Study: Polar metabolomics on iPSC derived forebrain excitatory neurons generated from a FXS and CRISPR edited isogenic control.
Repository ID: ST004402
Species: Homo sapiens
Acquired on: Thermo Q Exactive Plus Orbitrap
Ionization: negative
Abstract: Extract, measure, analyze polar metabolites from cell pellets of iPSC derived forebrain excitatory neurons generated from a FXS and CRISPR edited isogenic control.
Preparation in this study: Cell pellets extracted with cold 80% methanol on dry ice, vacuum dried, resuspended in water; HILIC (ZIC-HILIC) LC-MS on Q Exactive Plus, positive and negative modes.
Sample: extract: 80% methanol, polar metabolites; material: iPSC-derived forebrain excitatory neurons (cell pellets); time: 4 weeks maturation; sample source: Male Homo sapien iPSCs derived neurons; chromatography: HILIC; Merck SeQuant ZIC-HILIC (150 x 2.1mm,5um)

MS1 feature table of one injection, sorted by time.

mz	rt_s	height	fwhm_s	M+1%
270.026	133	6.7e4	6	-
135.050	133	6.2e4	6	-
243.160	133	5.8e4	6	-
329.161	133	4.8e4	11	-
297.135	133	4.1e4	17	-
285.171	133	4.0e4	7	-
255.066	133	3.5e4	6	-
452.279	133	2.2e5	11	27
584.357	133	8.4e4	10	-
229.144	133	6.1e4	16	-
287.223	133	6.1e4	20	-
582.341	133	5.6e4	10	-
454.115	133	5.5e4	7	-
435.251	133	4.2e4	11	-
557.330	133	4.0e4	10	-
155.070	134	2.0e5	10	-
223.110	134	1.3e5	7	-
99.044	134	1.1e5	27	-
271.119	134	9.0e4	23	-
209.082	134	8.8e4	11	-
409.236	134	7.4e4	10	24
474.285	134	4.0e4	14	-
298.156	134	4.0e4	6	-
327.181	134	3.9e4	7	-
257.176	134	3.8e4	7	-
193.086	136	1.7e5	16	-
227.129	136	9.2e4	20	-
482.254	136	8.6e4	14	-
273.098	136	6.9e4	10	-
192.066	136	5.5e4	20	-
71.012	136	4.9e4	13	-
313.130	136	3.6e4	16	-
323.150	136	3.4e4	9	-
222.113	136	3.2e4	6	-
199.133	137	1.8e5	16	-
556.326	137	1.6e5	13	-
241.108	137	1.1e5	20	-
211.097	137	9.2e4	22	-
141.091	137	7.3e4	22	-
177.055	137	7.1e4	14	-
143.070	137	6.9e4	23	-
116.034	137	5.5e4	16	-
84.044	137	4.9e4	7	-
317.161	137	4.2e4	13	-
126.018	138	6.5e4	17	-
329.234	138	5.6e4	13	-
151.070	138	5.0e4	10	-
192.077	138	4.3e4	10	-
111.044	138	4.2e4	14	-
311.114	138	3.2e4	20	-
254.221	138	3.1e4	16	-
234.113	139	1.9e5	7	-
343.132	139	4.1e4	9	-
115.014	140	9.4e4	14	-
146.046	140	8.9e4	24	-
84.019	140	8.0e4	13	-
93.044	140	7.5e4	16	-
136.014	140	7.4e4	17	-
214.109	140	7.2e4	14	-
100.003	140	6.8e4	12	-
259.119	140	6.7e4	19	-
126.030	140	6.4e4	13	-
207.088	140	6.1e4	9	-
96.044	140	6.1e4	43	-
234.099	140	5.9e4	6	-
93.019	140	5.7e4	6	-
186.041	140	5.6e4	14	-
244.120	140	5.5e4	10	-
259.155	140	5.0e4	6	-
216.052	140	5.0e4	9	-
226.181	140	4.9e4	7	-
178.073	140	4.5e4	10	-
152.082	140	4.5e4	7	-
215.057	140	4.4e4	10	-
228.124	140	3.8e4	7	-
440.098	140	4.7e4	9	-
465.145	140	3.1e4	10	-
220.084	141	6.4e4	9	-
227.048	141	4.8e4	6	-
269.103	141	4.5e4	22	-
248.115	141	3.2e4	6	-
267.901	143	1.3e5	7	-
269.898	143	1.3e5	7	-
185.117	143	1.2e5	14	-
201.113	143	1.1e5	14	-
243.124	143	7.3e4	17	-
200.129	143	6.9e4	7	-
100.984	143	6.5e4	14	-
271.895	143	5.1e4	6	-
141.029	143	4.9e4	9	-
164.057	143	4.4e4	10	-
431.135	143	4.3e4	12	-
343.213	143	3.6e4	13	-
129.091	144	2.5e5	16	-
129.018	144	1.1e5	14	-
151.039	144	9.1e4	13	-
169.086	144	7.0e4	13	-
168.049	144	5.7e4	6	-
127.075	144	5.5e4	24	-
744.557	144	5.4e4	7	-
